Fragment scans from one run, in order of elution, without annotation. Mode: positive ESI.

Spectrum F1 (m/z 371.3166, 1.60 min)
mz,intensity
355.187,2
354.249,5
353.375,13
315.278,4
312.908,2
311.148,11
309.243,13
300.143,4
285.086,2
283.238,7
277.002,3
268.275,5
259.161,100
247.215,2
241.216,29
239.290,3
234.892,3
219.252,3
177.018,3
160.179,4
158.997,19
147.062,29
129.011,39
110.982,5

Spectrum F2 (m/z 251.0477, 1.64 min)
mz,intensity
233.222,100
223.097,14
215.231,38
209.882,17
209.165,27
207.931,4
207.117,8
206.143,13
205.208,31
195.106,6
193.047,46
191.142,22
180.005,11
177.193,11
175.109,11
165.954,3
156.987,3
154.996,10
149.111,6
133.010,28
123.118,11
117.119,15
95.101,11

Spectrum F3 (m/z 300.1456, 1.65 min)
mz,intensity
283.272,100
282.233,74
272.309,2
270.101,3
265.066,12
264.297,11
258.091,3
257.167,11
254.241,14
244.932,5
243.088,9
241.943,6
241.003,9
240.045,18
228.207,4
227.167,5
200.093,12
187.098,2
168.087,7
158.902,3
156.121,3
123.007,5
111.000,9
85.073,6

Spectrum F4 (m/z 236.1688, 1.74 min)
mz,intensity
219.238,7
218.145,18
208.193,10
194.900,11
194.096,17
171.072,39
166.109,7
159.157,14
153.129,4
131.131,2
104.111,100

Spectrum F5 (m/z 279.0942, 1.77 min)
mz,intensity
262.211,7
261.251,100
251.131,10
243.241,34
240.928,8
237.123,20
235.197,22
233.840,9
233.218,10
222.090,2
220.992,7
218.916,52
209.073,12
205.027,89
198.967,3
195.211,13
192.190,14
180.893,4
179.120,15
173.157,12
169.182,9
167.080,14
164.973,40
157.083,2
155.184,4
149.029,62
147.096,7
141.140,10
137.114,21
135.111,3
123.061,3
121.053,3
82.905,4

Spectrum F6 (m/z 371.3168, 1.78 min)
mz,intensity
355.140,3
353.271,19
329.050,3
326.968,3
315.142,7
313.113,6
311.962,4
311.044,4
309.246,6
299.185,3
283.232,7
276.965,4
275.222,3
273.219,8
268.287,3
265.223,5
259.083,100
257.780,2
247.111,2
241.075,19
158.912,20
147.071,19
132.983,3
128.947,37
110.964,7
101.061,3

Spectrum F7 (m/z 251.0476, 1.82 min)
mz,intensity
234.044,4
233.100,100
209.917,6
207.015,4
205.256,14
195.092,8
193.114,25
191.026,2
181.115,3
175.194,9
154.999,6
135.100,8
134.095,9
126.100,4
121.017,15
119.111,5
117.098,10

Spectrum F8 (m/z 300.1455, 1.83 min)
mz,intensity
283.199,100
282.267,47
281.159,14
268.126,18
258.285,27
257.181,3
256.242,11
254.129,13
241.962,3
240.913,6
231.257,3
223.243,5
212.207,6
203.145,4
185.073,2
164.954,4
163.950,3
158.946,16
155.178,6
145.117,9
123.949,4
123.023,3
116.970,5
78.947,7

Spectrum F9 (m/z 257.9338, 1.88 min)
mz,intensity
257.935,100
227.974,24
214.140,21
214.121,25
190.104,23
113.031,20

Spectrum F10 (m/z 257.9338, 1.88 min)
mz,intensity
241.139,100
240.173,33
239.300,4
230.291,8
226.007,3
225.174,7
223.244,15
217.029,51
215.114,43
212.038,10
200.059,54
198.244,40
195.873,14
193.087,26
188.095,9
185.105,18
181.879,11
176.986,10
164.068,11
160.909,11
159.056,18
145.164,14
113.993,10
106.069,10

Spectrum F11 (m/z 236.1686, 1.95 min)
mz,intensity
219.187,40
218.213,100
201.241,14
195.041,71
178.069,6
176.193,10
171.024,38
164.198,9
159.153,53
158.137,6
122.013,5
119.114,2

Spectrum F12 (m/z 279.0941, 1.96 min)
mz,intensity
261.169,86
251.281,5
243.182,12
236.984,3
236.195,8
234.069,2
233.194,35
220.123,21
218.975,2
215.237,6
209.132,19
205.083,100
195.086,11
193.201,6
192.115,17
191.104,11
187.164,7
181.075,3
177.178,6
175.942,3
173.204,10
169.053,3
167.136,15
166.087,8
165.018,18
162.935,2
155.158,3
153.116,6
149.003,12
147.175,13
145.107,7
133.143,3
128.948,2
115.032,4
109.085,9
105.104,5

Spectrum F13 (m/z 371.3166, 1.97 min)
mz,intensity
362.375,6
354.206,11
353.321,16
351.060,4
339.415,5
335.100,5
333.109,4
327.298,3
315.195,8
312.968,11
312.104,6
311.128,17
309.250,18
283.207,7
278.938,2
278.049,3
276.988,6
275.267,3
271.186,2
268.278,4
259.175,100
255.298,2
241.154,48
238.059,2
236.101,6
205.152,4
161.194,6
160.061,3
159.004,38
147.073,32
129.048,42
111.082,12

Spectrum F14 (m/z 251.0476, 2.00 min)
mz,intensity
233.215,100
232.256,48
215.192,28
208.969,20
207.881,2
205.161,20
197.208,9
195.192,3
193.092,30
191.030,8
175.185,31
173.948,3
166.110,5
151.119,11
135.027,10
115.056,6
111.147,13
101.120,4

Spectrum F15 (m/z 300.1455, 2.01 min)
mz,intensity
283.228,100
282.161,29
280.203,2
272.331,19
265.239,2
259.061,16
257.877,4
253.154,14
242.097,25
241.187,9
240.157,3
232.025,3
226.025,11
214.012,3
212.171,5
202.038,2
188.135,15
153.103,3
151.116,13
128.147,4
123.102,2
95.116,6

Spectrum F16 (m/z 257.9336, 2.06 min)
mz,intensity
257.934,100
254.077,28
175.903,31
171.809,33
165.947,26
148.051,51
136.936,27
132.019,24

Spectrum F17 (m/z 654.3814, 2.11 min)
mz,intensity
645.438,5
644.022,3
643.062,100
641.912,26
641.082,3
637.505,66
636.843,63
630.787,3
630.114,4
627.866,4
624.965,3
622.067,9
609.953,7
607.825,10
594.091,9
593.308,3
589.969,3
588.850,5
586.830,5
579.124,4
577.910,3
570.372,3
565.334,10
556.864,4
553.947,6
545.869,6
544.782,3
543.295,3
538.873,3
524.025,3
516.055,4
509.525,4
476.653,4
325.279,5
263.288,3
215.112,8

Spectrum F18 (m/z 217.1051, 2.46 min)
mz,intensity
189.231,5
185.175,4
173.183,4
154.197,4
127.988,100
110.983,18
85.064,25

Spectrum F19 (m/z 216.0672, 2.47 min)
mz,intensity
188.198,17
184.233,3
153.992,12
134.022,10
128.041,100
111.028,5
84.983,36

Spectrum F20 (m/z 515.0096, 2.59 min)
mz,intensity
269.000,56
186.996,100
104.993,31

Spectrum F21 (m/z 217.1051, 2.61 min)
mz,intensity
217.105,100
128.014,1

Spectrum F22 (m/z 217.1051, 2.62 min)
mz,intensity
173.205,8
155.961,10
154.072,31
129.035,11
127.955,100
111.123,22
85.075,24

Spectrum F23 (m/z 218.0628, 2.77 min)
mz,intensity
218.062,100
134.043,1
130.010,3

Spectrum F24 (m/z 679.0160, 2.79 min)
mz,intensity
597.030,16
596.246,4
515.038,100
514.165,10
513.149,2
432.876,4

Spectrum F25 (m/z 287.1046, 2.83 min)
mz,intensity
270.998,10
270.291,16
269.132,81
268.188,10
259.308,10
255.099,28
254.201,12
251.183,6
250.155,5
243.290,7
242.295,7
230.155,9
229.142,15
228.136,37
227.006,30
225.097,13
224.154,6
222.273,6
214.093,6
204.997,37
199.898,38
198.192,7
188.151,19
186.967,14
185.046,21
183.167,4
182.102,100
181.094,24
177.071,9
167.984,18
156.848,9
155.960,40
150.992,8
137.102,10
123.046,10
113.091,5

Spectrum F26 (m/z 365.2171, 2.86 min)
mz,intensity
347.214,15
335.353,2
334.166,2
333.209,100
307.276,3
305.203,10
303.137,2
301.143,5
291.053,2
283.134,7
278.167,29
276.181,2
269.143,2
266.054,93
265.082,43
264.175,32
252.130,37
242.216,5
232.179,7
187.053,4
133.066,10
131.975,19
116.107,8

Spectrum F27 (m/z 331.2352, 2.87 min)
mz,intensity
313.296,3
256.267,11
232.175,16
199.139,19
185.150,100
100.134,11

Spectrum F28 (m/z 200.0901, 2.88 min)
mz,intensity
183.151,36
182.213,100
180.875,10
172.150,17
155.179,3
138.105,18
130.153,62
112.145,6
71.063,14

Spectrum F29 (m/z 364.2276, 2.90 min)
mz,intensity
345.821,2
333.135,12
265.024,64
263.840,4
252.116,7
239.081,2
131.950,100

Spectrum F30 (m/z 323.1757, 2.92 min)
mz,intensity
294.280,8
268.873,8
259.205,10
258.010,7
243.173,8
189.169,7
186.995,8
186.913,42
163.192,8
158.964,15
156.001,8
146.051,8
143.842,7
138.867,7
133.086,15
128.954,58
123.166,7
104.993,100
92.072,8

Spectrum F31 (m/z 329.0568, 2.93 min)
mz,intensity
311.205,100
310.670,2
293.194,39
290.745,2
277.216,6
259.205,3
247.744,2
237.778,2
229.105,23
226.886,3
223.116,4
201.095,13
190.941,2
187.144,7
183.084,2
155.089,7
147.084,6
141.073,4
138.134,2
131.048,2
129.992,2
127.057,7
121.101,4
119.994,20
115.057,2
109.101,2
104.992,3
99.026,4
98.984,2

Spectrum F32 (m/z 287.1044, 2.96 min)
mz,intensity
270.257,7
269.107,100
268.203,7
251.136,8
245.178,4
243.305,5
242.219,8
241.150,21
237.095,4
231.162,4
229.197,11
227.135,11
225.138,37
224.208,7
217.155,4
214.109,5
213.181,4
211.129,7
209.230,4
207.163,4
205.201,8
201.072,8
199.979,9
199.146,8
189.107,4
185.033,6
184.118,8
182.087,84
181.130,19
159.059,9
156.070,32
153.022,6
151.064,9
148.964,3
143.070,6
114.116,3

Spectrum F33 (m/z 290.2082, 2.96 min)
mz,intensity
290.212,39
246.824,4
203.947,4
186.149,9
183.969,100
182.976,8
181.973,11
179.779,5
165.919,4
159.053,5
111.092,4

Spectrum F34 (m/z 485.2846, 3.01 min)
mz,intensity
478.003,3
474.208,23
468.323,33
467.324,37
457.188,11
450.346,17
449.175,3
447.253,3
441.226,10
439.057,9
432.806,8
427.091,3
425.072,12
423.385,3
413.087,6
412.136,4
405.402,6
386.943,3
373.069,4
367.255,3
365.178,4
363.104,4
349.238,8
338.202,3
335.406,4
323.995,3
320.016,4
307.175,3
302.330,4
295.130,9
292.256,3
289.219,3
273.136,6
254.077,100
172.130,5
118.930,4

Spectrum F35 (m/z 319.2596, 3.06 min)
mz,intensity
302.206,15
301.138,100
291.107,2
287.121,6
283.199,8
273.998,2
273.092,52
271.245,6
263.158,5
261.127,4
259.273,4
258.080,2
257.047,8
255.227,7
241.306,3
237.058,3
232.204,17
231.194,11
225.091,19
217.181,5
215.132,2
212.980,23
205.228,3
203.081,4
197.039,3
193.151,10
187.156,12
185.145,3
179.211,3
168.149,3
167.123,2
159.133,4
149.138,2
138.133,2
123.079,5
88.119,30

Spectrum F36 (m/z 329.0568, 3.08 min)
mz,intensity
311.205,100
293.194,30
277.217,10
259.207,2
241.127,3
237.132,3
223.115,7
201.095,10
155.089,5
147.085,3
141.074,6
135.117,2
127.058,6
121.101,2
119.994,5
107.086,3
99.027,4

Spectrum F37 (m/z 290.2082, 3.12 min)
mz,intensity
273.208,51
272.181,60
263.097,3
259.221,3
258.148,20
255.194,8
254.150,20
249.030,3
248.161,10
247.115,2
245.140,20
235.071,5
228.279,5
216.918,5
216.009,4
208.219,6
207.226,5
205.957,8
205.009,6
204.085,28
202.121,8
201.208,6
194.164,2
190.974,3
185.182,100
183.138,3
170.036,5
159.095,3
156.007,7
135.040,4
113.038,7
112.117,5
99.121,2

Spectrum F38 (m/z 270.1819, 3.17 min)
mz,intensity
251.961,15
238.049,3
200.048,100
188.028,48
167.948,75

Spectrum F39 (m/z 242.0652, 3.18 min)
mz,intensity
242.063,3
154.013,100
153.020,7
152.017,10

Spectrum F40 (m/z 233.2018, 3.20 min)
mz,intensity
216.161,3
215.178,10
205.110,3
191.222,4
173.172,4
171.191,44
170.170,6
161.185,2
151.994,2
151.125,14
116.099,5
108.019,51
107.026,100
100.058,4
89.124,13

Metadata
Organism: Homo sapiens
Acquired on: LTQ Orbitrap Velos
Study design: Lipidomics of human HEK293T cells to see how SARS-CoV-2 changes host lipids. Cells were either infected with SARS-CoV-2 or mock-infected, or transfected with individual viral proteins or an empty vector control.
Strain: HEK293T-ACE2
Material: cells
Treatment: mock infection
Study: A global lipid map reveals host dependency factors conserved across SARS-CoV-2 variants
